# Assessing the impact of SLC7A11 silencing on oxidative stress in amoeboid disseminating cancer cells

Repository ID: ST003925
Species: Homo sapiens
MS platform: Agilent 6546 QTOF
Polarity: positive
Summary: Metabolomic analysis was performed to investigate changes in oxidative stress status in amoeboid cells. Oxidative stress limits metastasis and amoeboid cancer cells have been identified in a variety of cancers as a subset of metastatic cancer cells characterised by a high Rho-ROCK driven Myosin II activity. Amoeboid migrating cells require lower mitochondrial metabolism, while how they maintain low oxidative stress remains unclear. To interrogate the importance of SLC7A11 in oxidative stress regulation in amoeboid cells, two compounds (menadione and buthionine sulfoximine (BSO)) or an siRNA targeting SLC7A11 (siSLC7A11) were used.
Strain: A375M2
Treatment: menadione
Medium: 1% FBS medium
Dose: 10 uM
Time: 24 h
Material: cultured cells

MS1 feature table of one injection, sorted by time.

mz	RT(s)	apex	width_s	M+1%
628.339	945	7.6e3	6	40
332.597	945	6.3e3	11	-
757.363	945	6.0e3	7	68
469.177	945	5.4e3	7	-
270.275	945	5.1e3	6	-
381.185	946	2.9e4	8	17
773.267	946	2.3e4	7	40
228.266	947	1.4e4	6	-
387.318	948	1.3e4	5	-
387.137	949	1.1e4	8	-
228.241	949	9.8e3	5	-
280.261	950	7.4e3	5	-
223.061	950	6.1e3	6	-
451.168	951	2.0e4	14	37
207.030	951	9.6e3	6	-
469.179	951	8.0e3	7	-
468.146	951	7.0e3	14	-
627.213	953	6.3e3	6	-
435.230	954	6.5e3	6	-
391.205	954	5.1e3	8	-
611.240	955	2.1e4	7	36
789.240	955	8.0e3	5	35
270.276	956	1.1e4	6	-
277.138	956	6.5e3	8	-
467.152	957	3.2e4	4	40
475.333	958	5.2e3	7	-
294.237	959	1.3e4	6	-
272.256	960	3.1e4	7	18
372.240	960	2.1e4	6	25
102.090	960	1.2e4	7	-
402.317	961	2.1e4	5	21
389.179	961	7.6e3	6	-
342.385	961	6.4e3	6	-
453.204	961	5.9e3	26	31
563.371	962	1.5e4	13	36
1162.622	962	1.2e4	8	69
363.295	962	6.4e3	6	-
367.090	963	7.2e3	10	35
296.180	963	6.7e3	7	-
1039.496	963	6.6e3	9	30
1038.493	963	5.7e3	10	95
326.375	965	1.9e4	10	36
273.107	965	1.7e4	8	-
341.386	965	1.5e4	20	-
555.375	965	5.6e3	22	-
927.661	966	5.2e3	21	-
277.250	967	2.4e4	20	25
410.370	967	1.4e4	6	31
551.207	967	6.4e3	7	36
288.919	968	6.4e3	167	-
309.081	970	8.2e3	6	-
140.000	970	7.1e3	113	-
751.285	971	7.2e3	7	39
1287.664	971	6.0e3	13	72
291.232	971	5.1e3	6	-
270.277	973	2.4e4	6	19
469.179	973	7.4e3	7	28
538.247	974	1.4e4	8	47
437.235	974	5.1e3	13	-
220.932	975	7.2e3	285	-
380.324	975	6.6e3	5	-
626.238	975	5.5e3	24	45
393.206	975	5.1e3	94	-
455.221	976	2.1e4	10	28
280.652	976	5.2e3	30	-
486.162	977	2.2e4	6	28
271.185	977	1.8e4	8	15
342.370	977	1.5e4	6	-
317.150	977	1.4e4	7	-
283.271	977	6.8e3	5	-
1163.542	978	5.8e3	14	58
340.373	980	7.5e3	56	-
310.156	980	7.1e3	7	-
293.133	980	5.2e3	10	-
544.332	981	2.6e4	27	32
340.354	981	1.4e4	6	25
348.322	981	5.8e3	4	-
329.313	982	9.3e3	7	-
268.261	982	5.4e3	9	-
265.102	983	3.2e4	8	20
390.305	983	3.2e4	6	19
351.296	983	1.3e4	6	-
1067.798	984	6.7e3	5	-
313.319	984	6.3e3	8	-
353.147	984	6.2e3	6	-
277.177	985	1.9e4	7	22
342.370	985	1.4e4	6	-
262.141	985	8.5e3	6	-
333.134	985	8.1e3	8	-
374.160	985	5.2e3	7	-
339.151	986	2.5e4	7	24
1051.812	986	6.5e3	14	-
664.194	988	1.2e4	8	44
297.129	988	6.7e3	8	-
133.063	989	5.6e3	9	-
469.158	990	1.4e4	8	31
301.253	990	9.1e3	5	-
118.085	994	7.7e3	87	-
282.276	995	6.8e3	6	-
554.383	996	2.5e4	55	-
419.237	996	1.1e4	7	29
409.143	996	8.1e3	14	31
489.298	996	6.6e3	14	43
474.255	996	6.3e3	6	-
435.210	996	6.3e3	8	-
249.154	996	5.7e3	141	-
342.370	998	1.9e4	5	24
340.354	999	1.7e4	6	28
327.117	999	5.4e3	11	-
546.348	1000	1.1e4	48	-
769.297	1001	2.2e4	9	49
103.954	1001	1.1e4	220	-
447.122	1002	9.8e3	6	27
785.271	1002	8.0e3	8	44
429.074	1002	6.1e3	6	-
790.244	1002	5.5e3	14	44
775.274	1003	7.1e3	13	-
348.323	1003	6.3e3	5	-
388.091	1004	1.1e4	7	29
886.518	1004	6.8e3	7	73
762.390	1004	6.5e3	7	-
763.394	1004	5.1e3	5	-
299.180	1005	9.3e3	6	-
628.194	1005	5.8e3	7	44
340.354	1007	1.7e4	6	-
335.216	1007	7.1e3	21	-
316.318	1008	2.2e4	6	19
524.366	1008	1.4e4	53	-
519.252	1008	8.0e3	7	29
282.276	1009	1.7e4	5	32
300.286	1009	7.9e3	5	-
619.193	1009	7.0e3	7	-
346.307	1009	5.5e3	5	-
445.179	1010	7.0e3	15	-
228.266	1010	6.8e3	7	-
419.156	1011	3.2e4	5	21
898.315	1011	1.3e4	11	58
272.292	1011	5.2e3	5	-
255.120	1012	2.9e4	6	16
209.115	1012	2.0e4	7	12
237.110	1012	1.7e4	8	23
349.131	1012	1.1e4	7	-
1067.783	1012	9.6e3	53	66
293.066	1012	8.3e3	8	-
423.133	1012	6.1e3	7	-
554.381	1013	2.8e4	23	32
419.169	1013	1.6e4	8	25
232.110	1013	1.3e4	6	22
383.179	1013	1.2e4	8	20
219.135	1013	6.5e3	6	-
290.281	1013	5.7e3	7	-
342.370	1014	2.4e4	5	29
403.195	1014	2.0e4	8	30
917.596	1014	6.1e3	10	76
515.278	1015	1.9e4	22	30
255.229	1017	7.6e3	5	-
385.160	1017	7.1e3	6	-
943.663	1017	6.3e3	18	-
374.338	1017	5.7e3	6	-
340.354	1018	2.1e4	6	24
511.247	1018	5.3e3	14	-
536.448	1019	1.2e4	10	-
469.158	1020	9.2e3	6	27
277.175	1020	8.9e3	9	-
519.169	1020	7.9e3	6	31
493.369	1020	5.6e3	9	50
515.353	1021	2.5e4	10	33
365.311	1021	1.8e4	5	27
448.396	1021	1.7e4	6	29
587.299	1021	8.5e3	19	41
371.323	1022	1.6e4	7	27
789.242	1022	1.4e4	6	45
492.422	1022	1.4e4	10	35
580.473	1022	9.0e3	8	49
624.499	1022	8.9e3	6	37
316.318	1022	7.3e3	5	-
449.145	1023	1.9e4	6	34
393.305	1023	1.3e4	7	31
268.261	1023	9.2e3	7	-
668.525	1023	8.8e3	5	-
372.307	1023	7.4e3	6	-
537.204	1024	6.0e3	7	46
555.389	1026	9.2e3	23	26
513.263	1027	9.6e3	12	37
258.277	1028	2.5e4	6	19
264.266	1028	9.2e3	7	28
380.252	1029	1.3e4	7	32
402.235	1029	1.2e4	6	36
456.194	1029	8.7e3	12	43
819.511	1029	5.8e3	17	62
569.359	1030	2.0e4	71	37
943.653	1030	8.9e3	22	57
319.055	1031	1.9e4	8	15
1051.791	1031	1.8e4	35	82
555.365	1031	1.2e4	66	-
507.194	1032	1.1e4	8	27
423.195	1032	6.0e3	5	-
443.331	1032	5.3e3	98	-
256.298	1034	1.3e4	7	-
119.084	1036	2.4e4	6	-
